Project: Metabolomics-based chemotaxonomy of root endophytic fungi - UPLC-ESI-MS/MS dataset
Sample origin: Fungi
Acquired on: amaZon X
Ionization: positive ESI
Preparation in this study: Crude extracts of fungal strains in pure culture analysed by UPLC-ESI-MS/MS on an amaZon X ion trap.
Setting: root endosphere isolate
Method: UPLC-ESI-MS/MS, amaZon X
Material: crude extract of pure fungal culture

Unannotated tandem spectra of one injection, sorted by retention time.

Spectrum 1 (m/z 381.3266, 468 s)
strong (>30%): 363.1924 335.2032 317.1753
medium (5-30%): 364.2068 354.1699 353.2249 351.2437 345.2035 339.1674 338.1572 336.1958 325.1456 321.2070 318.1929 311.0895 307.2025 297.1095 294.1732 293.1620 285.1652 281.1031 275.1275 269.1898 265.1436 255.1843 247.1784 243.1396 239.0742 237.1209 227.1151 225.0244 215.1462 211.1650
weak (<5%): 232.9991 201.1004 171.1238

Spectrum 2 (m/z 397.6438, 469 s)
strong (>30%): 381.2182 379.1639 353.2191 335.1878
medium (5-30%): 380.1983 378.1283 369.1852 367.1632 363.1874 362.1938 361.1680 352.1717 351.2235 349.1456 345.1992 343.1483 339.1130 337.1295 336.1208 333.1515 325.2014 323.1840 317.1595 307.1950 305.1785 293.2036 291.1683 288.0222 281.1723 271.1208 269.1206 267.2370 255.0245
weak (<5%): 303.1176 231.1026 201.0995

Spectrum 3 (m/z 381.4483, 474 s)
strong (>30%): 363.1805 335.1639
medium (5-30%): 365.1346 364.2085 362.2048 353.1849 351.1716 347.1562 345.2022 339.1768 338.3057 336.2228 325.0942 323.1404 321.2097 320.1506 319.2099 317.2115 311.1957 307.1455 297.1498 293.1532 283.0869 275.2061 261.1255 253.1364 243.0332 241.1583 239.1199 229.1853 227.1574 225.0782 217.0579 209.0529 197.1661 187.1316

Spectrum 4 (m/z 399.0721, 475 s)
strong (>30%): 381.1807 379.1815 363.2238 353.2158
medium (5-30%): 382.1841 380.1779 369.1817 367.1835 361.1497 352.2635 351.1948 349.1528 345.2290 341.1750 339.1312 337.2325 335.2114 333.1478 325.1421 323.1371 321.1271 317.1833 311.1398 307.2659 293.2561 281.1467 241.1127 229.1058
weak (<5%): 362.3194 355.1660 319.1528 309.2108 305.1818 291.2094 289.1086 253.1164

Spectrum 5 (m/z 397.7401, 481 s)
strong (>30%): 379.1804
medium (5-30%): 380.1825 367.1633 362.1840 361.2029 352.1870 351.2052 337.1477 335.1640 334.2070 333.1699 323.1420 321.1973 315.2159 309.1802 305.2235 291.1648
weak (<5%): 381.1832 353.2192 343.1625 339.1303 319.1499 293.1301 271.1122 267.1526 251.1992

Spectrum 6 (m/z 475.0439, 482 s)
strong (>30%): 457.2252 455.2518 439.2092 421.2862
medium (5-30%): 459.2517 458.2496 456.2827 440.2721 438.1579 437.2690 434.1972 431.2956 430.2210 429.2010 423.1918 422.2655 419.2385 415.2206 413.2567 403.2825 397.2167 373.1632 371.1646 367.1609 355.2307 351.2631 345.2328 329.1545 327.1685 309.1519 291.1028 281.0892 279.1595 265.1512 263.2057 221.2650

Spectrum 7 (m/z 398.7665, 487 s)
strong (>30%): 381.2187 363.2234
medium (5-30%): 382.1878 380.2859 379.2043 367.1521 364.2233 361.1757 353.2270 351.1964 345.1860 339.1992 335.2185 317.2173
weak (<5%): 337.1938 311.1370 307.1882 293.2089

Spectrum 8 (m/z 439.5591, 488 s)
strong (>30%): 423.2309 421.2265 403.2224
medium (5-30%): 422.2780 420.2147 405.1615 404.2939 395.1389 394.2285 393.2926 392.2640 385.2581 379.2007 365.2369 361.0208 353.3082 351.1827 337.0287 333.2574 327.1074 319.1212 309.0781 307.0839 299.0627 293.2160 291.1328 285.1996 283.2358 281.1144 279.0574 267.1588 265.0697 263.0220 261.1239 249.2131 217.0306

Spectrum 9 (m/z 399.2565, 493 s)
strong (>30%): 382.2271 381.2015 363.1966
medium (5-30%): 380.1866 379.1546 370.2636 369.2064 364.2305 361.1641 354.2259 353.2109 351.1745 336.1737 335.1975 325.2078 317.2256
weak (<5%): 345.1810 339.1640

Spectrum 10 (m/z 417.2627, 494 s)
strong (>30%): 399.1834 381.2086
medium (5-30%): 401.1437 400.1676 397.2095 382.1887 363.2069 353.2407
weak (<5%): 369.1881

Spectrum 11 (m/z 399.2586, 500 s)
strong (>30%): 381.2053 380.1685 379.1758 369.1850 351.1878
medium (5-30%): 382.2224 370.1772 367.1544 363.2093 362.1603 361.1837 353.2046 352.2371 339.2347 337.1230 335.2529 334.2192 333.1415 323.1943 317.1661 307.2249 305.2425
weak (<5%): 330.0750 291.1359

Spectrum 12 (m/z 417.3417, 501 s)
strong (>30%): 399.1953 397.2256 381.2181
medium (5-30%): 400.2213 398.2524 382.1801 379.1808 371.2348 369.2708 363.2215 353.2242 335.2429 309.2300 283.1170
weak (<5%): 383.1310 380.2287 351.2406

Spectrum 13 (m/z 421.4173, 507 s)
strong (>30%): 391.0799 377.2090
medium (5-30%): 405.2579 392.0702 385.2671 378.1369 346.9673 329.1467 325.2534 323.0845 281.2108 262.9919 247.0844 149.0222
weak (<5%): 347.2168 311.2098 208.9280

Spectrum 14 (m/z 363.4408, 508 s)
strong (>30%): 345.1359 319.1498 318.1647 317.1870
medium (5-30%): 346.1779 335.1254 322.1216 321.1472 320.1060 303.0776 299.1941 290.1706 289.1840 277.1250 276.0932 275.1032 273.1494 257.1066 247.1049 231.1247
weak (<5%): 300.1482

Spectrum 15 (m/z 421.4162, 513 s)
strong (>30%): 403.1975 401.1624 391.1299 378.1137 377.1608
medium (5-30%): 404.1425 402.1574 399.1052 393.1068 392.1233 389.1139 387.2561 385.2590 384.3026 383.1978 367.2098 355.2585 347.1985 327.1683 294.2186 283.1877 281.2092 279.2055 265.1390 252.2066 237.0237 233.1433 228.9904 221.2093 215.1363 161.0550
weak (<5%): 363.1656 359.3189 311.1490 307.0515 293.1220

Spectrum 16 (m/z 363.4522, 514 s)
strong (>30%): 345.1506 321.1210 319.1278 317.1830
medium (5-30%): 346.1671 335.1517 327.1731 320.1291 318.1880 303.1187 299.1473 289.1354 277.0447 276.1671 275.1290 273.1254 257.0880 247.0609
weak (<5%): 333.1707 322.1233 259.1127 258.0582 233.1032

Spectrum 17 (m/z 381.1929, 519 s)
strong (>30%): 363.1724 361.1489 335.1763 333.1481
medium (5-30%): 364.1317 362.1295 352.1828 351.1077 345.1329 343.1805 337.0980 336.2332 334.1798 321.1541 319.2286 317.1666 316.1679 315.1188 309.1681 307.2523 305.1678 303.1499 275.1302 273.1505 233.0699
weak (<5%): 323.1956 261.1435 251.1434 241.0997

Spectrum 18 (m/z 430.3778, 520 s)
strong (>30%): 413.2698 412.2482 411.2251 393.1501 383.1790 381.1709 365.1904
medium (5-30%): 421.1469 401.2535 399.0970 397.1711 395.2087 394.2382 384.1484 382.1533 375.0562 369.2264 367.1036 366.2252 355.1321 354.1935 353.1534 351.2521 349.1161 347.1450 339.2122 335.2612 333.2323 322.3927 321.2745 319.1870 309.2303 276.1620 273.1647 255.0603 221.0034

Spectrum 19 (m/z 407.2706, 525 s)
strong (>30%): 389.2491 387.2354 369.2753
medium (5-30%): 388.3367 388.1704 371.2793 370.2712 363.1829 361.1410 359.1944 351.2322 349.1848 345.3127 343.2059 323.2045 319.1345 313.2161 305.1468 303.2240 293.1716 291.0942 281.1147 279.1015 277.1206 275.1537 269.0915 267.0833 265.1334 249.1250 247.0921 221.0884 201.1275
weak (<5%): 317.1967 259.1895 252.2405 137.1040

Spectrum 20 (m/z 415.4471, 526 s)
strong (>30%): 399.1846 397.1575 396.2320 395.2127 381.2015 379.1697 377.1325 369.1913 367.2145 353.1861 339.2092 119.0927
medium (5-30%): 398.1427 387.2473 385.2430 378.1196 368.2189 363.1803 361.2555 355.1830 354.1877 352.1960 351.1904 350.1816 349.1825 341.2241 335.2388 331.1790 325.2260 323.1998 321.2229 295.0521 276.9805 259.0332 133.0197 120.1024

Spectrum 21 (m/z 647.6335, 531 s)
strong (>30%): 630.3039 629.2426 611.3071 601.2847 547.2024 515.2657 489.2686 451.1248 450.2095 433.2671 432.3417 424.2775 399.1470 391.3223 369.2265 363.2045 337.1869 335.2376 331.2220 299.2109 281.1478 269.1849 259.0612 253.1701 249.0789 243.0141 235.1963 211.0079 199.1584 185.0976
medium (5-30%): 600.2097 545.1853 534.2670 526.3345 381.0904 229.0286

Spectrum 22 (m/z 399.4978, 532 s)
strong (>30%): 381.1976 353.2275
medium (5-30%): 382.1806 380.1755 371.2975 369.2175 364.2004 363.1836 362.1736 354.2230 339.1404 335.2851 317.2092 307.1675 293.2032 281.1662
weak (<5%): 383.2248 337.2607

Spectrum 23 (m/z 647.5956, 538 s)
strong (>30%): 630.2999 629.2593 628.1663 601.2844 533.3004 441.1634
medium (5-30%): 637.3968 631.1541 627.3579 619.4703 611.2809 596.0118 585.3125 564.1672 546.2242 545.3189 534.2042 498.1733 475.1988 463.1383 455.0103 451.2510 442.3243 433.3036 383.1863 367.1501 353.1507 341.2328 339.2287 337.2225 309.1628 299.1685 273.1169 251.1204 248.0801 229.0432

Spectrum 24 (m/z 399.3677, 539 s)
strong (>30%): 381.1855 380.1898 363.2293
medium (5-30%): 382.1374 371.2033 369.1815 362.2167 354.1376 353.1926 352.1857 351.1797 341.2311 339.2350 335.1184 334.1348 307.1553
weak (<5%): 364.2786 338.1719 317.2565

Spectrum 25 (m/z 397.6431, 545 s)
strong (>30%): 379.1617 361.1480 333.1829
medium (5-30%): 380.1319 369.1703 367.2115 362.1797 352.1785 351.1597 343.1574 335.1855 334.1940 321.1493 319.1652 287.2271 261.1667 247.1393 205.0913
weak (<5%): 381.1589 349.1671 315.1338 307.1346

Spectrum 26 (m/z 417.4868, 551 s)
strong (>30%): 399.2122 381.1701
medium (5-30%): 400.1891 382.2126 363.2275 354.2224 353.1994
weak (<5%): 151.1086

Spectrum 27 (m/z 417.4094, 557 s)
strong (>30%): 399.2129 381.2339
medium (5-30%): 400.1944 398.2055 382.2000 371.2757 363.2337 353.2183
weak (<5%): 354.2404

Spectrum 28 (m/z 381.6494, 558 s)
strong (>30%): 363.1750 335.1478
medium (5-30%): 364.2099 362.1183 353.2315 351.1775 345.1932 340.1778 339.1852 337.1955 336.1954 325.0869 323.1504 318.2101 317.1790 311.1666 307.1574 299.1140 293.1032 279.1288 265.1691 255.0979 253.1833 245.0522 241.0852 229.1023
weak (<5%): 365.1553 334.1810 321.1182 297.1993 285.1780 231.0918 183.0338 159.0725

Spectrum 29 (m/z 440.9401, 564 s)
strong (>30%): 422.2081 421.1953 381.2353
medium (5-30%): 423.2162 404.2271 400.1673 399.2303 398.2668 395.3105 394.2101 382.1855 380.2507 378.2724 377.2581 376.2814 369.2593 364.2172 363.1973 353.2479 345.1898 335.2353 325.1829 319.2251
weak (<5%): 424.2963 379.2565 337.2372

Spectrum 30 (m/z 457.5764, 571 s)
strong (>30%): 439.2237
medium (5-30%): 441.2538 440.2359 422.3011 421.2434 403.1711 385.2213 339.1629 337.1370 321.1832 319.0992 309.1718 297.1191 295.0793 291.1172 281.0503 279.1539 263.1160 239.0983
weak (<5%): 277.1877 255.0928

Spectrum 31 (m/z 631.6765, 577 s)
strong (>30%): 604.3121 603.2877
medium (5-30%): 605.2634 585.3288 533.2537 519.2349 407.2704
weak (<5%): 520.2554 425.2798

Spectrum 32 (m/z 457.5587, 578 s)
strong (>30%): 440.2480 439.2739
medium (5-30%): 441.1030 438.1837 422.3839 421.2565 404.2210 403.2018 397.2700 375.1616 357.0831 355.1697 351.2518 339.2274 337.1540 327.1448 321.0961 313.0978 311.1345 310.1775 308.9680 305.1703 299.1630 297.1126 295.0825 293.1167 291.1709 280.0830 279.0826 267.0895 263.1238 253.1179 239.0272 179.0688 145.0517
weak (<5%): 201.0443

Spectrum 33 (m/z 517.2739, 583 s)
strong (>30%): 499.2364 399.2179 381.2044
medium (5-30%): 500.2321 498.2705 497.2835 481.2372 473.2267 453.3790 417.1976 400.2019 382.2128 364.1890 363.1826 353.1833 335.1481
weak (<5%): 472.1755 471.2633 317.2242

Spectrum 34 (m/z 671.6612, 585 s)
strong (>30%): 655.3389 654.3632 653.3507 652.3837 581.1909 357.0868
medium (5-30%): 654.0787 652.9476 651.3992 643.2981 641.0790 637.4767 636.2269 634.2731 628.2114 627.2094 626.1829 625.2263 621.2465 615.1674 611.2354 608.3071 601.2107 572.1941 523.2001 511.1056 482.4279 463.0549 445.7096 421.0902 416.1919 379.2062 358.1971 320.2768 239.0844 237.0844

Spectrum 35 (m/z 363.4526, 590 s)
strong (>30%): 345.1354 317.1699 275.1346
medium (5-30%): 346.1279 335.1342 327.1550 322.1793 321.1108 320.1391 319.1141 318.1840 303.1190 299.1373 290.2022 289.1824 276.1260 258.0894 257.1355 247.0999 233.1150 191.0356
weak (<5%): 336.1737 300.1899 261.1450 248.1437 205.0545 183.1725

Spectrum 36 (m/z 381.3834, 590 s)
strong (>30%): 363.1533
medium (5-30%): 364.1432 346.1383 345.1352 335.1808 333.2167 317.1677 309.1876 299.1609 275.1891 183.1284
weak (<5%): 336.2170 319.1945 318.1819

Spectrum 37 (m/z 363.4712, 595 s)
strong (>30%): 345.1343 317.1526 275.1337 257.0935
medium (5-30%): 346.1557 335.1844 321.0948 319.1290 318.2237 303.1406 299.1460 290.1799 289.1920 276.1275 259.1553 258.1659 247.1317 233.1080 191.0020 183.0804 133.0667
weak (<5%): 336.1436 327.1769 285.1042 273.1408

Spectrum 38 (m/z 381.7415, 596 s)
strong (>30%): 363.1631
medium (5-30%): 365.2545 364.1791 353.1963 346.1617 345.1520 341.2112 337.2650 335.2005 319.2021 317.1539 309.1155 295.2050 275.1673
weak (<5%): 333.1425 323.1154 318.1769

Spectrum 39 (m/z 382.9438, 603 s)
strong (>30%): 365.2205 363.1501 337.2354
medium (5-30%): 366.1647 364.1949 355.2033 353.2507 347.1762 345.1346 341.2094 339.2160 338.1561 336.1672 335.1543 327.1715 321.1709 319.2058 317.1984 309.1683 307.1591 299.0906 295.2182 281.1792 275.1230 267.1947 257.1487 247.1312 241.0756 239.1562 183.1180
weak (<5%): 351.2256 346.1105 323.2773 253.0964

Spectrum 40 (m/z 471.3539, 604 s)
strong (>30%): 454.2946 453.2951 436.2783 435.2650 409.2354
medium (5-30%): 455.2497 452.2591 451.2224 439.1892 437.2948 429.2434 425.3118 423.3102 417.2697 411.2559 410.2551 407.2624 397.2262 387.1788 355.2994 343.1487 341.2148 330.1798 329.1541 304.2132 303.2250 301.1714 299.1650 297.1447 289.1783 275.2126 269.0731 245.1579 225.0052 223.1425 209.1793
